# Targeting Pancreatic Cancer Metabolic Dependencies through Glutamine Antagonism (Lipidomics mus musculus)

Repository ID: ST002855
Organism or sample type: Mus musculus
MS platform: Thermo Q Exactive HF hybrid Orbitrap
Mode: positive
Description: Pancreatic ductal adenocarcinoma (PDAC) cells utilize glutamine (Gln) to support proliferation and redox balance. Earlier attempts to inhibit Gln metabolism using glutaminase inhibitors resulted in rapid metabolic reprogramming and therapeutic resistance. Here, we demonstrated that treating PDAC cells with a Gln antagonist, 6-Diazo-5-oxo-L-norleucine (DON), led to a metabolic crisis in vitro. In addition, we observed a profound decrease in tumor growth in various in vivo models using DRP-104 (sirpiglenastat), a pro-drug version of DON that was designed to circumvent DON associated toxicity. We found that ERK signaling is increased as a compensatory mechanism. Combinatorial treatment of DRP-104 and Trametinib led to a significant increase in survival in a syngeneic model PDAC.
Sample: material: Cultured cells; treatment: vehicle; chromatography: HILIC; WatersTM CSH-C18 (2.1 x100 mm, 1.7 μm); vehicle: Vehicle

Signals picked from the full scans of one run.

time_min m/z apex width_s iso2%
5.82 736.5133 2.9e4 5 -
5.82 741.4683 2.6e4 8 -
5.82 886.5602 2.0e4 5 -
5.82 593.9060 1.7e4 9 -
5.82 719.4870 1.5e4 7 -
5.82 763.4518 1.4e4 7 -
5.84 674.4762 5.0e4 9 12
5.87 386.3418 4.3e4 10 -
5.87 441.3342 4.0e4 5 -
5.93 702.2142 8.1e4 7 38
5.93 743.2407 2.8e4 7 42
5.93 786.5286 2.3e4 7 -
5.93 918.3726 1.6e4 5 -
5.93 791.4840 1.5e4 7 -
5.95 507.3189 6.5e4 5 -
5.95 471.2476 5.5e4 5 -
5.95 901.3460 1.4e4 5 -
5.98 836.5444 3.1e4 10 17
5.98 435.3946 3.0e4 7 -
5.98 841.5002 2.0e4 8 -
6.00 386.3395 5.4e4 7 -
6.00 451.4622 2.2e4 7 -
6.00 492.4040 1.8e4 38 -
6.02 422.4106 9.1e4 7 -
6.02 461.4103 4.6e4 5 -
6.04 812.5444 1.5e4 7 -
6.11 554.9060 1.5e4 7 -
6.13 368.4252 5.5e4 9 -
6.13 356.3522 4.4e4 7 -
6.13 378.3344 1.6e4 7 -
6.15 367.3184 1.6e4 8 -
6.17 465.3703 9.6e4 7 -
6.17 443.3886 9.4e4 7 -
6.17 407.3673 4.3e4 7 -
6.17 530.4936 3.8e4 7 -
6.17 488.4463 1.4e4 5 -
6.19 401.3415 1.3e5 7 -
6.19 544.5091 1.6e4 4 -
6.19 383.3308 1.4e4 8 -
6.24 364.3573 1.3e5 9 -
6.24 762.5286 2.2e4 9 -
6.24 767.4840 2.1e4 9 -
6.26 422.4105 1.3e4 9 -
6.30 397.3789 1.4e4 7 -
6.32 537.8792 2.0e5 5 -
6.32 578.9058 3.6e4 8 -
6.32 535.8837 3.4e4 5 -
6.32 411.2460 3.0e4 7 -
6.32 427.3547 2.0e4 5 -
6.32 487.2319 1.6e4 5 -
6.32 554.9060 1.5e4 9 -
6.32 593.9426 1.4e4 8 -
6.32 493.2491 1.3e4 7 -
6.35 355.1490 1.7e4 350 -
6.37 477.3688 2.7e4 83 -
6.37 840.6409 1.4e4 5 -
6.39 711.6478 1.7e5 7 13
6.39 383.2921 4.8e4 9 -
6.39 443.3045 2.3e4 10 -
6.39 452.2961 1.9e4 7 -
6.39 521.4567 1.9e4 7 -
6.39 487.2677 1.8e4 7 -
6.39 798.5134 1.7e4 8 19
6.39 470.4206 1.6e4 89 -
6.39 370.3789 1.3e4 7 -
6.41 441.2977 3.7e4 127 -
6.41 803.4683 1.5e4 8 -
6.43 424.2677 1.9e4 93 -
6.48 393.3338 1.1e5 8 -
6.50 647.5127 1.7e4 7 -
6.56 824.5290 7.1e4 9 11
6.56 547.4723 5.7e4 10 7
6.56 851.4660 3.2e4 8 -
6.56 776.5806 2.4e4 8 -
6.59 475.3871 1.2e5 7 -
6.59 540.5101 5.4e4 7 -
6.59 829.4843 5.0e4 9 11
6.59 807.5019 2.7e4 10 -
6.61 554.5257 3.8e4 7 -
6.61 376.2976 2.7e4 8 -
6.61 675.6766 2.1e4 5 -
6.61 396.3948 1.5e4 8 -
6.63 672.4581 2.4e4 8 -
6.63 796.6150 1.8e4 8 -
6.65 352.3575 2.3e4 5 -
6.65 879.5000 1.7e4 7 -
6.67 874.5446 3.3e4 7 -
6.67 597.4882 1.4e4 7 -
6.69 732.4819 1.4e4 8 -
6.72 521.4569 2.6e4 12 -
6.72 710.4976 2.0e4 8 -
6.72 715.4529 1.6e4 7 -
6.76 673.5287 8.3e4 8 9
6.76 695.5106 2.1e4 7 -
6.83 776.5232 1.3e4 9 -
6.89 402.3367 2.0e4 8 -
6.91 700.4929 3.3e4 9 -
6.91 812.5444 2.3e4 5 -
6.91 528.4262 1.5e4 7 -
6.94 425.3390 6.2e4 7 -
6.94 752.5886 2.6e4 7 -
6.94 550.4082 1.6e4 7 -
6.94 540.4263 1.3e4 7 -
6.96 698.4737 7.0e4 10 -
6.96 547.4724 2.6e4 9 -
6.96 741.4684 1.7e4 7 -
6.96 783.4515 1.6e4 12 -
6.98 736.5129 2.9e4 8 -
7.00 673.5285 1.9e4 8 -
7.02 368.1535 2.5e4 16 14
7.04 874.5447 5.6e4 7 18
7.04 879.5001 3.1e4 7 16
7.04 597.4883 2.8e4 7 -
7.04 857.5184 1.7e4 7 -
7.07 901.4822 1.8e4 7 -
7.11 566.4545 2.1e4 8 -
7.13 597.9368 7.5e4 5 -
7.13 535.8837 4.4e4 5 -
7.13 554.9062 1.7e4 7 -
7.13 776.2329 1.3e4 7 -
7.15 726.5078 3.7e4 16 15
7.18 843.5149 1.2e5 8 16
7.18 486.5033 8.3e4 8 -
7.18 865.4969 7.3e4 8 16
7.18 385.2736 5.1e4 7 -
7.18 821.5332 4.9e4 8 17
7.18 950.4745 2.1e4 8 -
7.18 803.5230 1.5e4 8 -
7.20 437.4101 1.8e5 7 -
7.20 495.4632 6.1e4 7 -
7.20 612.1643 2.1e4 43 -
7.20 610.4446 2.1e4 9 -
7.20 524.5151 1.7e4 7 -
7.22 724.4892 1.0e5 8 -
7.22 402.3366 5.6e4 8 -
7.22 809.4667 2.2e4 8 -
7.22 738.5285 1.8e4 7 -
7.22 366.3729 1.6e4 7 -
7.22 743.4840 1.6e4 8 -
7.22 721.5021 1.5e4 7 -
7.24 900.5603 7.9e4 9 19
7.24 801.5530 5.1e4 8 -
7.24 905.5155 4.3e4 8 20
7.24 822.4822 3.4e4 8 -
7.24 623.5039 3.2e4 8 -
7.24 806.5092 2.7e4 8 -
7.24 927.4975 2.5e4 9 -
7.24 842.5794 2.4e4 8 -
7.24 664.4915 1.4e4 11 -
7.26 883.5341 2.1e4 9 -
7.26 708.5623 1.9e4 7 -
7.31 552.1969 2.9e4 76 29
7.31 593.9060 2.6e4 8 -
7.31 593.9424 1.6e4 5 -
7.33 752.5231 2.3e4 14 -
7.37 479.4207 4.1e4 7 -
7.37 537.4739 1.9e4 5 -
7.39 680.5229 2.0e4 9 -
7.42 381.3338 2.6e4 8 -
7.42 641.4158 1.8e4 14 -
7.44 636.4604 4.6e4 16 11
7.44 521.4565 2.0e4 13 -
7.46 463.4256 3.3e4 7 -
7.46 661.5284 2.2e4 8 -
7.46 521.4790 1.4e4 7 -
7.48 764.5439 1.4e5 8 11
7.48 769.4994 1.0e5 8 11
7.48 747.5176 7.1e4 8 10
7.48 791.4814 6.4e4 8 10
7.48 876.4588 1.8e4 9 -
7.48 729.5068 1.7e4 7 -
7.55 714.5074 1.4e4 7 -
7.59 698.4735 2.2e4 10 -
7.59 573.4878 1.6e4 8 -
7.59 855.4993 1.3e4 8 -
7.61 664.4921 3.4e4 8 -
7.61 841.4967 2.0e4 8 -
7.61 850.5443 1.9e4 8 -
7.61 1153.7209 1.4e4 8 -
7.63 814.5596 5.3e4 8 12
7.63 440.4098 5.3e4 8 -
7.63 819.5152 3.0e4 8 15
7.63 797.5332 1.4e4 8 -
7.63 361.2735 1.3e4 8 -
7.66 437.4101 8.2e4 6 -
7.66 776.2325 6.4e4 6 47
7.66 817.2595 3.0e4 6 46
7.66 495.4632 2.6e4 6 -
7.66 469.3859 2.0e4 6 -
7.68 664.5362 1.4e4 6 -
7.70 752.5227 8.3e4 7 11
7.70 662.4760 5.9e4 13 -
7.70 667.4312 2.2e4 14 -
7.70 547.4722 1.9e4 13 -
7.70 660.4602 1.5e4 7 -
7.72 388.3548 1.3e5 7 -
7.72 453.4776 5.3e4 7 -
7.72 467.4934 2.2e4 7 -
7.74 845.5306 1.4e4 8 -
7.77 840.5751 3.7e4 8 -
7.77 636.4967 2.6e4 11 -
7.77 687.5442 1.3e4 9 -
7.79 597.9366 2.0e5 5 -
7.79 578.9055 1.2e5 5 -
7.79 533.8845 9.3e4 5 74
7.79 537.9152 5.5e4 5 -
7.79 554.9057 5.4e4 9 -
7.79 593.9059 4.6e4 7 -
7.79 553.8941 4.3e4 8 -
7.79 593.9423 4.0e4 5 -
7.79 574.9114 2.7e4 5 -
7.79 531.8897 1.5e4 8 -
7.81 876.5603 3.3e4 9 -
7.81 881.5153 1.6e4 11 -
7.83 900.5603 6.1e4 7 16
7.83 905.5161 3.1e4 7 -
7.83 623.5039 2.4e4 8 -
7.83 927.4982 1.9e4 7 -
7.83 599.5039 1.8e4 7 -
7.85 850.5446 4.9e4 8 11
7.85 704.5136 3.8e4 8 -
7.85 573.4880 3.0e4 8 -
7.85 855.4998 2.4e4 8 -
7.85 833.5183 1.9e4 7 -
7.85 877.4820 1.6e4 9 -
7.92 927.4269 6.2e4 7 20
7.92 869.3734 5.3e4 7 16
7.92 886.4002 3.8e4 8 19
7.92 891.3554 3.8e4 8 18
7.94 477.2969 1.5e5 7 9
7.94 535.3501 4.5e4 7 -
7.94 499.2788 3.3e4 7 -
7.96 778.5386 1.3e5 8 14
7.96 690.5073 7.2e4 20 9
7.96 800.5204 1.5e4 8 -
8.03 790.5597 5.6e4 12 17
8.03 808.5128 5.1e4 8 -
8.03 795.5149 3.7e4 12 10
8.03 817.4970 2.3e4 12 -
8.03 773.5332 2.2e4 12 -
8.03 830.4947 1.8e4 7 -
8.03 750.5048 1.5e4 11 -
8.05 926.5757 6.0e4 9 16
8.05 931.5311 3.0e4 8 20
8.07 876.5601 6.3e4 8 16
8.07 881.5156 4.5e4 8 13
8.07 599.5038 3.8e4 8 -
8.07 903.4977 2.3e4 8 -
8.07 649.5194 1.9e4 8 -
8.07 859.5335 1.8e4 8 -
8.07 953.5133 1.5e4 9 -
8.07 843.5385 1.3e4 8 -
8.16 662.5124 6.0e4 9 8
8.18 878.4923 1.6e4 10 -
8.18 706.5386 1.5e4 10 -
8.20 809.5180 5.2e4 9 13
8.20 856.5105 2.0e4 13 -
8.22 826.5446 1.2e5 9 16
8.22 549.4880 1.1e5 8 9
8.22 831.4999 9.4e4 9 12
8.22 834.5287 7.3e4 12 -
8.22 853.4817 5.2e4 8 13
8.22 608.4653 1.9e4 8 -
8.22 425.3388 1.8e4 8 -
8.22 609.5248 1.8e4 9 -
8.22 938.4597 1.8e4 7 -
8.25 716.5229 9.9e4 17 11
8.25 869.5543 4.3e4 9 -
8.25 540.4625 3.8e4 7 -
8.25 598.5158 2.8e4 7 -
8.25 891.5366 2.5e4 9 -
8.25 886.5812 2.0e4 9 -
8.25 754.5385 1.7e4 8 -
8.25 913.5181 1.5e4 8 -
8.33 728.5229 1.6e5 9 11
8.33 750.5048 1.7e4 9 -
8.36 702.5072 1.3e5 9 11
8.38 881.5157 2.0e5 7 15
8.38 903.4973 1.0e5 7 17
8.38 859.5347 8.9e4 7 19
8.38 988.4750 2.7e4 8 -
8.40 599.5036 1.8e5 7 9
8.40 779.5420 2.4e4 7 -
8.40 689.5312 1.7e4 8 -
8.40 1001.4652 1.5e4 8 -
8.40 897.4801 1.5e4 5 -
8.42 425.3389 1.6e4 10 -
8.42 708.5545 1.5e4 8 -
8.44 835.5335 1.4e5 9 14
8.44 734.4970 1.2e5 8 30
8.44 879.4972 1.2e5 9 -
8.44 964.4752 3.2e4 10 20
8.44 756.4789 2.9e4 9 -
8.44 977.4648 1.9e4 8 -
8.44 999.4470 1.9e4 8 -
8.44 778.4609 1.6e4 9 -
8.44 873.4802 1.4e4 9 -
8.46 523.4722 2.7e4 7 -
8.46 712.5128 1.6e4 8 -
8.46 717.4678 1.3e4 7 -
8.53 804.6114 2.6e4 8 -
8.57 778.5383 1.2e5 8 15
8.57 485.4311 9.0e4 8 -
8.57 449.3602 6.2e4 6 -
8.57 444.4046 6.0e4 8 -
8.57 817.4746 1.9e4 8 -
8.57 755.4846 1.6e4 9 -
8.59 395.3493 1.1e5 8 -
8.59 784.5126 6.9e4 6 12
8.59 806.4954 1.5e4 9 -
8.59 800.5200 1.5e4 8 -
8.59 987.4710 1.5e4 9 -
8.62 929.5126 1.7e5 9 14
8.62 885.5489 1.6e5 8 16
8.62 754.5381 1.5e5 8 13
8.62 469.3650 8.3e4 6 -
8.62 1014.4904 4.9e4 8 20
8.62 923.4958 2.0e4 10 -
8.62 1027.4802 2.0e4 9 -
8.62 795.4926 1.9e4 8 -
8.62 776.5200 1.9e4 9 -
8.64 750.5046 2.4e4 10 -
8.64 1049.4620 2.3e4 12 -
8.66 760.5124 1.6e5 13 12
8.66 804.4761 2.5e4 13 -
8.70 782.4953 5.0e4 17 -
8.70 706.5390 1.3e4 5 -
8.72 928.5913 5.1e4 9 15
8.72 690.5069 3.5e4 13 -
8.72 832.5102 2.8e4 13 -
8.72 933.5466 2.7e4 9 -
8.72 651.5350 2.2e4 8 -
8.75 785.4665 9.9e4 8 10
8.75 549.4877 8.9e4 14 9
8.75 738.5280 8.6e4 10 13
8.75 758.4478 3.9e4 8 27
8.75 820.4376 3.2e4 9 -
8.75 765.4653 2.9e4 12 -
8.75 716.4626 2.7e4 7 -
8.75 798.4554 2.2e4 7 -
8.77 810.5281 8.5e4 14 12
8.77 743.4835 5.7e4 12 12
8.77 721.5016 2.1e4 16 -
8.77 843.4251 1.7e4 7 -
8.79 366.3728 4.4e4 8 -
8.79 554.3930 1.9e4 29 -
8.79 734.5695 1.6e4 9 89
8.81 852.5599 1.1e5 16 25
8.81 879.4970 4.8e4 14 11
8.81 858.5192 4.0e4 16 -
8.81 469.3287 3.7e4 107 -
8.81 964.4747 1.4e4 14 -
8.81 854.4922 1.3e4 14 -
8.83 448.3503 3.9e4 122 -
8.83 505.4000 3.8e4 84 -
8.86 836.5430 5.7e4 9 17
8.88 826.5363 2.7e4 9 -
8.90 599.5035 1.5e4 5 -
8.92 553.3898 5.6e4 29 -
8.92 788.5440 2.3e4 8 -
8.94 662.5123 6.4e4 8 -
8.94 866.4774 2.0e4 7 -
8.94 587.5036 1.8e4 8 -
8.94 650.5125 1.6e4 11 -
8.96 808.5195 8.8e4 7 -
8.96 883.5309 5.2e4 17 -
8.96 843.4902 3.7e4 7 -
8.96 781.4999 3.5e4 8 -
8.96 861.5491 3.1e4 14 -
8.96 821.5084 2.7e4 9 -
8.96 864.5601 2.0e4 9 -
8.96 893.4972 1.9e4 7 -
8.96 906.5160 1.7e4 14 -
8.96 806.5458 1.6e4 5 -
8.99 739.5155 2.5e4 8 -
8.99 462.1464 1.6e4 9 -
9.01 537.8790 1.5e5 5 -
9.01 531.4078 1.4e5 26 -
9.01 764.5436 1.1e5 13 12
9.01 533.8844 9.3e4 5 36
9.01 589.4609 9.2e4 30 -
9.01 738.5434 6.3e4 7 -
9.01 769.4990 6.2e4 13 15
9.01 597.9364 4.7e4 7 -
9.01 555.8895 3.9e4 7 -
9.01 791.4808 3.3e4 15 -
9.01 747.5172 2.7e4 13 -
9.01 578.9055 2.4e4 5 -
9.01 593.9420 2.1e4 8 -
9.01 725.5254 1.9e4 5 -
9.01 531.8894 1.6e4 9 -
9.01 574.9111 1.4e4 8 -
9.03 716.5220 7.2e4 11 13
9.03 782.5906 2.0e4 7 -
9.05 878.5754 1.1e5 16 23
9.05 742.4783 8.2e4 8 -
9.05 601.5192 6.8e4 15 -
9.05 762.5769 4.4e4 9 -
9.05 884.5339 2.9e4 14 -
9.05 869.4402 2.7e4 11 -
